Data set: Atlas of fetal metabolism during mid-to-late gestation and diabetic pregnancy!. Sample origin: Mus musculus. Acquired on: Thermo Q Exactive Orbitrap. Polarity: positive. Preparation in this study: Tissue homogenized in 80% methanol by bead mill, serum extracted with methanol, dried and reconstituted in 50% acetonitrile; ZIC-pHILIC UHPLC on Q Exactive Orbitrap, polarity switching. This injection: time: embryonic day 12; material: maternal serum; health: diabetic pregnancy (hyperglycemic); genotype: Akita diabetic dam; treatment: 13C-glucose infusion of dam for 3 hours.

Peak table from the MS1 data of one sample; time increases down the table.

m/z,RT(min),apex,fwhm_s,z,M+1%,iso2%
206.102,19.43,4.0e3,106,-,-,-
462.881,19.49,7.1e3,277,-,-,-
118.120,19.49,5.9e3,186,-,-,-
690.793,19.49,5.3e3,242,-,-,-
188.091,19.49,4.2e3,100,-,-,-
206.138,19.49,4.2e3,39,-,-,-
340.914,19.55,3.3e4,299,-,-,-
220.924,19.55,1.3e4,309,-,-,-
212.136,19.55,1.0e4,131,-,-,-
554.811,19.55,6.8e3,257,-,-,-
376.937,19.55,5.2e3,242,-,-,-
359.916,19.55,5.0e3,113,-,-,-
181.122,19.55,4.4e3,199,-,-,-
215.157,19.55,4.1e3,75,-,-,-
143.039,19.61,1.6e5,325,1,5,3
374.902,19.61,5.4e4,295,-,-,-
297.959,19.61,5.1e4,302,-,-,-
300.922,19.61,2.1e4,288,-,-,-
162.070,19.61,1.5e4,351,-,-,-
203.052,19.61,9.9e3,271,-,-,-
360.901,19.61,8.6e3,271,-,-,-
316.990,19.61,8.3e3,289,-,-,-
572.824,19.61,7.6e3,249,-,-,-
242.906,19.61,6.0e3,210,-,-,-
89.071,19.61,5.3e3,310,-,-,-
178.956,19.61,5.3e3,213,-,-,-
460.860,19.61,4.7e3,64,-,-,-
412.885,19.61,4.4e3,21,-,-,-
119.085,19.61,4.0e3,71,-,-,-
252.977,19.61,3.8e3,36,-,-,-
212.015,19.67,3.0e4,39,-,-,-
454.867,19.67,9.3e3,271,-,-,-
212.074,19.67,8.2e3,100,-,-,-
297.924,19.67,4.5e3,143,-,-,-
216.122,19.67,4.4e3,102,-,-,-
300.909,19.67,4.1e3,85,-,-,-
212.059,19.72,3.5e4,106,-,-,-
215.015,19.72,1.8e4,329,-,-,-
102.013,19.72,8.5e3,321,-,-,-
419.891,19.72,8.0e3,281,-,-,-
176.127,19.72,4.2e3,71,-,-,-
416.871,19.72,4.0e3,18,-,-,-
296.925,19.79,4.4e4,299,-,-,-
126.052,19.79,1.6e4,292,-,-,-
134.081,19.79,5.0e3,182,-,-,-
171.088,19.79,4.8e3,39,-,-,-
275.977,19.85,9.5e3,274,-,-,-
338.893,19.85,7.6e3,275,-,-,-
198.123,19.85,4.1e3,21,-,-,-
114.055,19.90,7.5e3,331,-,-,-
280.898,19.90,5.5e3,247,-,-,-
322.908,19.90,5.2e3,49,-,-,-
294.055,19.90,4.0e3,50,-,-,-
538.837,19.97,1.4e4,270,-,-,-
171.172,19.97,5.3e3,57,-,-,-
95.061,19.97,4.7e3,61,-,-,-
212.175,20.02,3.7e4,36,-,-,-
221.073,20.02,3.9e3,93,-,-,-
290.267,20.08,4.9e3,144,-,-,-
445.163,20.08,3.8e3,79,-,-,-
212.081,20.15,1.3e4,200,-,-,-
88.058,20.15,3.9e3,53,-,-,-
298.958,20.20,5.7e3,244,-,-,-
198.148,20.20,4.6e3,186,-,-,-
187.107,20.20,3.9e3,35,-,-,-
212.178,20.26,2.7e4,25,-,-,-
223.979,20.26,7.4e3,286,-,-,-
288.195,20.26,5.0e3,175,-,-,-
187.096,20.26,5.0e3,255,-,-,-
108.081,20.26,3.7e3,18,-,-,-
496.868,20.32,6.5e3,256,-,-,-
274.943,20.37,3.5e4,292,-,-,-
240.047,20.37,1.1e4,292,-,-,-
375.902,20.37,8.6e3,281,-,-,-
215.102,20.37,5.5e3,303,-,-,-
656.806,20.37,5.1e3,242,-,-,-
91.054,20.37,4.2e3,119,-,-,-
215.157,20.44,4.5e3,32,-,-,-
124.039,20.44,4.4e3,63,-,-,-
257.966,20.49,1.2e4,274,-,-,-
212.114,20.49,7.2e3,80,-,-,-
405.198,20.49,5.7e3,265,-,-,-
236.111,20.49,4.5e3,172,-,-,-
331.000,20.49,4.2e3,28,-,-,-
154.086,20.49,3.8e3,14,-,-,-
313.953,20.56,9.1e3,267,-,-,-
275.992,20.56,5.5e3,217,-,-,-
258.156,20.56,5.3e3,228,-,-,-
299.956,20.56,5.2e3,253,-,-,-
239.148,20.56,4.7e3,134,-,-,-
161.050,20.56,4.4e3,271,-,-,-
212.071,20.61,6.0e3,95,-,-,-
391.957,20.61,4.5e3,38,-,-,-
189.122,20.61,4.4e3,49,-,-,-
145.049,20.61,3.9e3,35,-,-,-
212.127,20.67,3.9e4,213,-,-,-
378.899,20.67,3.6e4,283,-,-,-
280.982,20.67,7.8e3,260,-,-,-
240.918,20.67,4.4e3,206,-,-,-
252.977,20.67,4.3e3,42,-,-,-
330.201,20.67,4.2e3,56,-,-,-
188.091,20.73,4.0e3,14,-,-,-
212.012,20.79,3.8e4,124,-,-,-
516.855,20.84,5.9e3,228,-,-,-
117.066,20.84,5.3e3,121,-,-,-
193.143,20.84,4.5e3,42,-,-,-
186.106,20.84,4.3e3,35,-,-,-
220.177,20.90,5.3e3,292,-,-,-
244.932,20.90,5.2e3,174,-,-,-
138.055,20.90,4.9e3,142,-,-,-
150.026,20.90,4.8e3,231,-,-,-
119.085,20.90,4.8e3,24,-,-,-
232.117,20.90,4.3e3,52,-,-,-
110.060,20.90,4.1e3,38,-,-,-
418.891,20.96,4.6e4,298,-,-,-
221.979,20.96,5.0e3,195,-,-,-
271.142,21.02,1.9e4,49,-,-,-
222.945,21.02,1.3e4,296,-,-,-
213.995,21.02,5.4e3,110,-,-,-
453.880,21.02,4.1e3,52,-,-,-
240.170,21.02,3.8e3,32,-,-,-
212.122,21.08,5.9e3,35,-,-,-
116.107,21.08,4.8e3,142,-,-,-
212.103,21.13,2.6e4,247,-,-,-
200.164,21.13,3.8e3,31,-,-,-
212.175,21.20,4.3e4,94,-,-,-
277.956,21.20,2.4e4,273,-,-,-
118.120,21.20,6.0e3,66,-,-,-
294.054,21.20,4.0e3,45,-,-,-
225.122,21.20,4.0e3,59,-,-,-
198.000,21.25,5.2e4,296,-,-,-
235.977,21.25,8.1e3,282,-,-,-
244.117,21.25,5.8e3,299,-,-,-
394.966,21.25,5.4e3,231,-,-,-
177.148,21.25,5.2e3,153,-,-,-
315.078,21.25,5.2e3,207,-,-,-
297.924,21.25,4.9e3,97,-,-,-
460.860,21.25,4.7e3,146,-,-,-
180.101,21.25,4.5e3,73,-,-,-
161.095,21.25,4.4e3,14,-,-,-
322.908,21.25,4.3e3,42,-,-,-
170.154,21.25,4.2e3,42,-,-,-
330.200,21.25,4.1e3,66,-,-,-
95.061,21.25,3.8e3,42,-,-,-
353.923,21.25,3.8e3,28,-,-,-
188.175,21.31,5.6e4,104,1,10,-
212.052,21.31,1.4e4,49,-,-,-
180.002,21.31,1.2e4,260,-,-,-
282.924,21.31,1.2e4,267,-,-,-
212.111,21.31,1.1e4,59,-,-,-
212.073,21.31,1.1e4,48,-,-,-
308.998,21.31,7.6e3,249,-,-,-
212.119,21.31,6.8e3,49,-,-,-
511.900,21.31,6.7e3,214,-,-,-
355.908,21.31,4.9e3,69,-,-,-
176.961,21.31,4.8e3,196,-,-,-
198.112,21.31,4.3e3,170,-,-,-
276.990,21.31,4.3e3,35,-,-,-
373.943,21.37,2.5e4,262,-,-,-
353.934,21.37,6.3e3,242,-,-,-
91.054,21.37,4.2e3,25,-,-,-
199.979,21.42,1.6e4,267,-,-,-
216.122,21.49,5.0e3,65,-,-,-
113.096,21.49,3.5e3,31,-,-,-
173.080,21.54,8.3e3,321,-,-,-
169.085,21.54,5.6e3,318,-,-,-
232.164,21.54,5.5e3,76,-,-,-
119.085,21.54,4.5e3,31,-,-,-
137.024,21.54,4.0e3,35,-,-,-
242.157,21.60,6.6e3,314,-,-,-
212.068,21.60,6.4e3,80,-,-,-
313.932,21.60,5.5e3,292,-,-,-
331.943,21.66,7.9e3,253,-,-,-
175.989,21.66,4.8e3,228,-,-,-
197.016,21.71,1.2e5,288,-,-,-
178.968,21.71,2.2e4,278,-,-,-
120.023,21.71,2.1e4,318,-,-,-
212.080,21.71,1.3e4,83,-,-,-
174.013,21.71,1.2e4,249,-,-,-
254.062,21.71,5.2e3,164,-,-,-
142.005,21.78,3.0e4,303,-,-,-
216.047,21.78,2.0e4,270,-,-,-
256.982,21.78,1.3e4,267,-,-,-
437.894,21.78,8.2e3,246,-,-,-
379.898,21.78,6.2e3,253,-,-,-
229.153,21.78,6.1e3,314,-,-,-
134.081,21.78,5.2e3,121,-,-,-
252.977,21.78,4.8e3,76,-,-,-
284.919,21.78,4.2e3,38,-,-,-
374.943,21.78,4.1e3,79,-,-,-
101.071,21.78,3.8e3,28,-,-,-
273.959,21.83,1.1e5,285,-,-,-
233.967,21.83,3.4e4,273,-,-,-
221.979,21.83,4.6e3,65,-,-,-
250.993,21.89,8.3e4,252,-,-,-
196.966,21.89,2.0e4,296,-,-,-
212.114,21.89,7.9e3,34,-,-,-
199.997,21.89,7.1e3,263,-,-,-
129.127,21.89,4.1e3,31,-,-,-
139.982,21.89,4.0e3,21,-,-,-
